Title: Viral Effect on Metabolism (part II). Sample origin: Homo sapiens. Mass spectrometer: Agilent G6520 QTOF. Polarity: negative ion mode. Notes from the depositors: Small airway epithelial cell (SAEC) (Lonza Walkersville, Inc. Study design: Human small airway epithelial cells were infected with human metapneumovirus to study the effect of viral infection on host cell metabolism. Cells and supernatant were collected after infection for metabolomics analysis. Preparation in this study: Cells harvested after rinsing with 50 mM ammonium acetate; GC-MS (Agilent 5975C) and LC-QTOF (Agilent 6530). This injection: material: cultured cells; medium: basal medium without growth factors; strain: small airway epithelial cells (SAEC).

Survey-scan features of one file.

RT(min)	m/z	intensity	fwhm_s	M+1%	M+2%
29.73	138.939	1.1e3	8	-	-
29.75	191.022	1.6e3	38	-	-
29.75	286.913	1.2e3	94	-	-
29.75	430.980	1.2e3	9	-	-
29.76	269.246	1.5e3	33	-	-
29.76	625.391	1.2e3	37	-	-
29.78	156.948	2.2e3	30	-	-
29.78	435.279	1.8e3	7	-	-
29.80	347.087	1.4e3	54	-	-
29.80	455.121	1.2e3	22	-	-
29.81	263.099	1.6e3	12	-	-
29.86	443.089	1.6e3	86	-	-
29.86	301.072	1.2e3	28	-	-
29.88	250.030	1.2e3	17	-	-
29.90	194.941	1.8e3	23	-	-
29.90	377.191	1.6e3	72	-	-
29.90	446.274	1.5e3	21	-	-
29.90	313.988	1.1e3	35	-	-
29.91	255.023	2.0e3	42	-	-
29.91	157.033	1.3e3	85	-	-
29.91	428.265	1.1e3	28	-	-
29.95	418.253	2.0e3	8	-	-
29.95	408.278	1.3e3	32	-	-
29.96	235.045	2.1e3	9	-	-
29.96	234.051	1.3e3	22	-	-
29.96	269.244	1.2e3	16	-	-
29.96	386.818	1.2e3	104	-	-
30.01	434.290	2.3e3	31	-	-
30.01	316.067	1.2e3	13	-	-
30.03	276.049	1.5e3	24	-	-
30.05	487.287	1.4e3	36	-	-
30.05	565.324	1.3e3	13	-	-
30.05	544.970	1.2e3	13	-	-
30.05	455.120	1.1e3	10	-	-
30.06	435.280	1.8e3	20	-	-
30.06	287.100	1.8e3	43	-	-
30.06	564.335	1.2e3	11	-	-
30.08	289.122	1.2e3	12	-	-
30.10	325.187	1.5e3	19	-	-
30.10	417.264	1.5e3	57	-	-
30.10	460.293	1.3e3	24	-	-
30.10	350.112	1.3e3	42	-	-
30.11	366.151	1.3e3	11	-	-
30.11	326.022	1.2e3	18	-	-
30.11	476.306	1.1e3	7	-	-
30.13	635.366	1.4e3	74	43	-
30.13	590.348	1.1e3	30	-	-
30.15	591.338	1.6e3	41	-	-
30.20	475.300	2.0e3	72	-	-
30.20	366.109	1.5e3	16	-	-
30.20	388.134	1.4e3	43	-	-
30.21	480.970	1.3e3	84	-	-
30.21	268.154	1.2e3	50	-	-
30.23	195.042	1.6e3	24	-	-
30.23	297.154	1.5e3	37	-	-
30.23	365.241	1.4e3	8	-	-
30.23	309.081	1.2e3	84	-	-
30.23	455.116	1.1e3	5	-	-
30.25	178.046	1.5e3	120	-	-
30.25	210.920	1.1e3	10	-	-
30.26	315.252	1.1e3	8	-	-
30.30	391.238	1.7e3	80	-	-
30.30	195.037	1.7e3	14	-	-
30.30	489.301	1.6e3	17	-	-
30.31	446.276	1.4e3	11	-	-
30.31	326.024	1.3e3	51	-	-
30.33	297.151	1.4e3	15	-	-
30.35	194.986	1.6e3	71	-	-
30.35	430.249	1.3e3	93	-	-
30.36	309.006	1.1e3	54	-	-
30.38	263.103	2.3e3	64	-	-
30.38	267.144	1.9e3	12	-	-
30.38	347.086	1.2e3	29	-	-
30.38	487.280	1.2e3	11	-	-
30.38	316.062	1.2e3	56	-	-
30.40	304.170	1.6e3	68	-	-
30.40	276.051	1.4e3	24	-	-
30.40	441.110	1.2e3	58	-	-
30.41	261.128	2.2e3	42	-	-
30.41	156.949	1.8e3	15	-	-
30.41	287.045	1.6e3	20	-	-
30.41	460.297	1.4e3	12	-	-
30.41	228.205	1.3e3	88	-	-
30.41	474.275	1.3e3	39	-	-
30.43	289.117	1.4e3	25	-	-
30.45	420.238	1.5e3	15	-	-
30.46	194.939	1.8e3	38	-	-
30.46	269.246	1.5e3	16	-	-
30.46	489.294	1.3e3	13	-	-
30.48	287.100	1.6e3	19	-	-
30.48	372.110	1.4e3	17	-	-
30.50	294.185	1.6e3	10	-	-
30.50	463.290	1.4e3	31	-	-
30.50	404.233	1.4e3	132	-	-
30.50	423.092	1.2e3	13	-	-
30.50	409.203	1.2e3	24	-	-
30.51	301.073	1.2e3	31	-	-
30.53	430.975	1.6e3	141	-	-
30.53	183.008	1.2e3	36	-	-
30.55	269.248	1.5e3	14	-	-
30.56	372.115	1.3e3	19	-	-
30.56	605.998	1.2e3	248	-	-
30.56	487.287	1.2e3	11	-	-
30.58	462.282	1.5e3	26	-	-
30.60	365.243	1.5e3	7	-	-
30.60	235.106	1.2e3	36	-	-
30.61	235.043	2.0e3	14	-	-
30.61	191.022	1.2e3	65	-	-
30.61	185.155	1.1e3	16	-	-
30.63	449.284	1.8e3	24	-	-
30.63	489.301	1.3e3	17	-	-
30.63	419.247	1.2e3	12	-	-
30.65	210.919	1.3e3	19	-	-
30.65	474.282	1.3e3	11	-	-
30.66	434.290	2.2e3	31	-	-
30.66	194.938	1.6e3	12	-	-
30.66	443.094	1.3e3	9	-	-
30.66	446.269	1.3e3	15	-	-
30.66	286.912	1.2e3	54	-	-
30.68	195.037	1.4e3	9	-	-
30.68	157.032	1.2e3	69	-	-
30.68	428.267	1.1e3	43	-	-
30.70	460.293	1.3e3	20	-	-
30.70	564.341	1.2e3	19	-	-
30.70	234.052	1.2e3	23	-	-
30.71	255.023	1.8e3	21	-	-
30.71	263.105	1.8e3	23	-	-
30.73	593.345	1.1e3	23	-	-
30.75	347.091	1.4e3	24	-	-
30.75	417.273	1.2e3	8	-	-
30.76	609.358	1.5e3	36	-	-
30.76	366.153	1.1e3	16	-	-
30.78	446.275	1.4e3	16	-	-
30.81	277.059	1.3e3	17	-	-
30.81	297.153	1.2e3	73	-	-
30.83	443.092	1.4e3	18	-	-
30.83	487.282	1.2e3	23	-	-
30.85	462.279	1.4e3	11	-	-
30.86	194.941	1.5e3	8	-	-
30.86	388.131	1.4e3	12	-	-
30.86	339.197	1.1e3	26	-	-
30.90	307.016	2.1e3	22	-	-
30.90	325.184	2.0e3	118	-	-
30.90	289.114	1.3e3	18	-	-
30.91	235.046	2.3e3	58	-	-
30.91	423.096	1.4e3	110	-	-
30.91	194.987	1.3e3	68	-	-
30.95	344.998	1.7e3	7	-	-
30.95	315.252	1.3e3	38	-	-
30.95	489.302	1.2e3	8	-	-
30.95	326.028	1.2e3	7	-	-
30.98	365.241	1.6e3	26	-	-
30.98	261.128	1.5e3	10	-	-
30.98	417.264	1.3e3	23	-	-
30.98	590.352	1.3e3	27	-	-
31.00	377.186	1.5e3	13	-	-
31.00	356.994	1.4e3	51	-	-
31.00	446.269	1.3e3	8	-	-
31.00	463.283	1.3e3	5	-	-
31.00	347.087	1.2e3	29	-	-
31.01	263.101	2.3e3	27	-	-
31.01	248.051	1.9e3	38	-	-
31.01	383.124	1.9e3	22	-	-
31.03	372.112	1.3e3	20	-	-
31.05	434.285	1.9e3	8	-	-
31.05	460.287	1.1e3	19	-	-
31.06	366.107	1.5e3	30	-	-
31.06	592.338	1.2e3	9	51	-
31.06	489.298	1.1e3	5	-	-
31.08	255.025	1.9e3	53	-	-
31.08	352.088	1.5e3	7	-	-
31.08	210.921	1.2e3	16	-	-
31.10	269.246	1.7e3	35	-	-
31.10	287.046	1.6e3	93	-	-
31.10	183.007	1.2e3	27	-	-
31.11	347.210	1.3e3	20	-	-
31.11	316.065	1.2e3	60	-	-
31.11	233.925	1.1e3	34	-	-
31.13	263.104	1.8e3	14	-	-
31.15	208.936	1.9e3	277	-	-
31.15	287.101	1.8e3	36	-	-
31.16	195.039	1.7e3	36	-	-
31.16	591.339	1.4e3	48	-	-
31.16	366.151	1.2e3	18	-	-
31.18	463.281	1.2e3	8	-	-
31.18	372.110	1.2e3	4	-	-
31.18	590.345	1.1e3	35	-	-
31.20	286.048	2.4e3	179	-	-
31.20	377.188	1.3e3	17	-	-
31.20	439.109	1.1e3	18	-	-
31.21	599.374	1.5e3	24	-	-
31.23	344.998	2.0e3	12	-	-
31.23	352.090	1.9e3	76	-	-
31.23	435.269	1.2e3	11	-	-
31.25	248.049	2.0e3	8	-	-
31.25	254.074	1.6e3	97	-	-
31.26	443.089	1.7e3	99	-	-
31.28	156.951	1.5e3	23	-	-
31.30	289.109	1.1e3	5	-	-
31.31	347.089	1.1e3	14	-	-
31.35	462.280	1.5e3	26	-	-
31.35	234.049	1.4e3	63	-	-
31.35	257.238	1.3e3	98	-	-
31.36	194.057	2.0e3	152	-	-
31.36	367.065	1.2e3	16	-	-
31.36	210.924	1.2e3	21	-	-
31.38	248.053	1.9e3	8	-	-
31.38	446.274	1.3e3	20	-	-
31.38	428.267	1.2e3	13	-	-
31.40	326.022	1.3e3	53	-	-
31.41	277.057	1.4e3	9	-	-
31.41	377.191	1.3e3	28	-	-
31.41	487.286	1.3e3	39	-	-
31.45	372.111	1.4e3	44	-	-
31.46	352.094	1.5e3	12	-	-
31.46	156.948	1.5e3	15	-	-
31.46	462.273	1.2e3	24	-	-
31.50	341.027	1.8e3	10	-	-
31.50	446.278	1.3e3	12	-	-
31.51	275.221	1.9e3	34	-	-
31.51	304.169	1.5e3	15	-	-
31.51	599.380	1.2e3	20	-	-
31.53	449.282	1.5e3	72	-	-
31.53	419.245	1.2e3	15	-	-
31.55	183.008	1.5e3	150	-	-
31.55	462.281	1.5e3	6	-	-
31.55	441.108	1.3e3	22	-	-
31.56	255.026	1.9e3	63	-	-
31.56	409.199	1.2e3	14	-	-
31.58	263.104	2.1e3	25	-	-
31.60	459.306	1.8e3	14	-	-
31.60	261.128	1.7e3	24	-	-
31.61	489.303	1.3e3	16	-	-
31.63	145.034	1.5e3	47	-	-
31.65	325.182	1.7e3	5	-	-
31.65	366.053	1.7e3	160	-	-
31.65	366.153	1.2e3	11	-	-
31.68	434.290	1.8e3	33	-	-
31.68	473.285	1.6e3	209	-	-
31.71	463.286	1.3e3	34	-	-
31.73	383.120	2.1e3	88	-	-
31.75	345.002	1.9e3	43	-	-
31.75	446.268	1.4e3	25	-	-
31.75	286.912	1.3e3	55	-	-
31.76	292.890	1.5e3	9	-	-
31.78	356.996	1.1e3	101	-	-
31.80	277.056	1.4e3	47	-	-
31.83	248.049	2.0e3	34	-	-
31.83	388.134	1.5e3	70	-	-
31.83	391.236	1.3e3	12	-	-
31.83	439.112	1.1e3	17	-	-
31.85	194.985	1.4e3	13	-	-
31.85	258.924	1.2e3	33	-	-
31.85	463.291	1.2e3	9	-	-
31.86	267.146	2.1e3	265	-	-
31.86	261.124	1.4e3	17	-	-
31.88	341.030	2.1e3	179	-	-
31.88	377.190	1.4e3	9	-	-
31.90	475.299	1.7e3	40	-	-
31.90	210.924	1.4e3	23	-	-
31.90	435.271	1.3e3	16	-	-
31.91	459.307	1.6e3	43	-	-
31.91	289.114	1.4e3	18	-	-
31.91	441.108	1.3e3	7	-	-
31.93	250.034	1.4e3	37	-	-
31.95	194.939	1.8e3	108	-	-
31.96	321.209	2.0e3	149	-	-
31.96	263.103	1.9e3	11	-	-
31.96	365.252	1.7e3	19	-	-
31.96	489.296	1.3e3	24	-	-
31.98	608.377	1.2e3	9	-	-
31.98	474.279	1.2e3	29	-	-
31.98	462.279	1.2e3	6	-	-
31.98	297.152	1.1e3	30	-	-
32.01	609.356	1.2e3	24	-	-
32.03	156.948	1.6e3	13	-	-
32.03	254.073	1.2e3	6	-	-
32.03	340.037	1.1e3	140	-	-
32.05	459.310	1.5e3	9	-	-
32.05	289.118	1.4e3	14	-	-
32.05	336.899	1.3e3	54	-	-
32.06	423.094	1.3e3	22	-	-
32.06	234.053	1.3e3	10	-	-
32.06	487.286	1.2e3	30	-	-
32.08	475.300	1.6e3	21	-	-
32.08	292.894	1.2e3	7	-	-
32.10	608.381	1.4e3	46	-	-
32.10	388.137	1.4e3	4	-	-
32.10	297.155	1.2e3	17	-	-
32.11	254.077	1.2e3	7	-	-
32.11	210.920	1.2e3	15	-	-
32.13	475.294	1.3e3	7	-	-
32.13	591.338	1.3e3	132	-	-
32.15	315.253	1.3e3	76	-	-
32.16	391.237	1.4e3	112	-	-
32.20	186.975	1.8e3	141	-	-
32.21	369.106	1.7e3	10	-	-
32.21	462.285	1.4e3	11	-	-
32.21	419.241	1.2e3	16	-	-
32.23	361.190	1.6e3	90	-	-
32.23	463.286	1.5e3	42	-	-
32.23	276.107	1.2e3	21	-	-
32.23	489.291	1.2e3	18	-	-
32.25	372.110	1.3e3	21	-	-
32.25	441.109	1.3e3	70	-	-
32.26	195.041	1.6e3	36	-	-
32.26	390.250	1.4e3	6	-	-
32.28	366.053	1.6e3	149	-	-
32.30	261.126	1.7e3	24	-	-
32.30	301.071	1.1e3	34	-	-
32.31	254.074	1.4e3	29	-	-
32.31	194.986	1.4e3	84	-	-
32.31	347.087	1.3e3	51	-	-
32.31	286.912	1.2e3	28	-	-
32.33	417.260	1.2e3	22	-	-
32.36	564.335	1.2e3	12	-	-
32.38	344.999	1.4e3	33	-	-
32.38	430.979	1.2e3	9	-	-
32.38	609.364	1.1e3	33	-	-
32.40	462.278	1.4e3	28	-	-
32.40	367.063	1.4e3	6	-	-
32.41	269.247	1.9e3	127	-	-
32.41	339.199	1.6e3	22	-	-
32.41	367.356	1.5e3	9	-	-
32.41	258.922	1.3e3	98	-	-
32.41	267.232	1.3e3	6	-	-
32.41	347.015	1.2e3	8	-	-
32.45	263.101	1.8e3	20	-	-
32.45	261.127	1.4e3	32	-	-
32.45	178.985	1.4e3	55	-	-
32.45	455.121	1.2e3	130	-	-
32.51	434.286	1.6e3	36	-	-
32.51	582.366	1.5e3	123	-	-
32.51	275.217	1.3e3	12	-	-
32.55	304.170	1.5e3	133	-	-
32.55	365.248	1.3e3	36	-	-
32.56	459.302	1.6e3	10	-	-
32.56	156.950	1.5e3	17	-	-
32.58	361.191	1.5e3	63	-	-
32.60	409.200	1.2e3	9	-	-
32.61	350.110	1.2e3	61	-	-
32.65	145.033	1.7e3	88	-	-
32.65	377.189	1.4e3	43	-	-
32.66	171.103	1.5e3	122	-	-
32.66	129.092	1.3e3	191	-	-
32.66	339.202	1.1e3	7	-	-
32.66	309.081	1.1e3	115	-	-
32.66	402.995	1.1e3	94	-	-
32.68	292.891	1.4e3	91	-	-
32.68	475.299	1.4e3	27	-	-
32.70	443.085	1.6e3	4	-	-
32.70	372.111	1.4e3	23	-	-
32.71	275.220	1.9e3	43	-	-
32.71	321.208	1.7e3	17	-	-
32.73	263.104	1.9e3	27	-	-
32.73	434.286	1.4e3	14	-	-
32.73	289.118	1.3e3	6	-	-
32.75	255.025	2.2e3	13	-	-
32.75	446.270	1.4e3	44	-	-
32.75	287.046	1.4e3	36	-	-
32.75	276.103	1.1e3	14	-	-
32.76	459.309	1.9e3	38	-	-
32.76	277.052	1.4e3	15	-	-
32.78	390.247	1.4e3	23	-	-
32.78	352.857	1.2e3	88	-	-
32.81	366.108	1.3e3	26	-	-
32.81	347.088	1.2e3	32	-	-
32.81	443.094	1.2e3	10	-	-
32.85	377.191	1.6e3	15	-	-
32.86	315.252	1.2e3	63	-	-
32.86	244.987	1.2e3	17	-	-
32.86	297.151	1.1e3	99	-	-
32.88	255.028	1.6e3	10	-	-
32.88	277.057	1.4e3	28	-	-
32.90	463.272	1.2e3	7	-	-
32.91	449.284	1.4e3	51	-	-
32.91	409.201	1.2e3	17	-	-
32.93	156.948	1.6e3	16	-	-
32.93	178.986	1.2e3	37	-	-
32.95	489.301	1.3e3	22	-	-
32.96	234.048	1.1e3	5	-	-
32.98	301.071	1.1e3	16	-	-
33.00	365.259	1.4e3	7	-	-
33.00	178.046	1.3e3	90	-	-
33.01	235.183	2.3e3	14	-	-
33.01	138.940	1.2e3	72	-	-
33.01	462.277	1.2e3	29	-	-
33.03	321.210	2.2e3	41	-	-
33.03	430.975	1.7e3	121	-	-
33.03	608.383	1.3e3	50	-	-
33.03	463.284	1.2e3	8	-	-
33.03	391.231	1.2e3	9	-	-
33.06	195.041	1.5e3	42	-	-
33.10	435.267	1.3e3	37	-	-
33.11	345.001	1.7e3	34	-	-
33.11	156.948	1.3e3	8	-	-
33.11	609.359	1.2e3	90	-	-
33.11	417.260	1.2e3	61	-	-
33.11	474.273	1.1e3	21	-	-
33.11	780.028	1.1e3	131	-	-
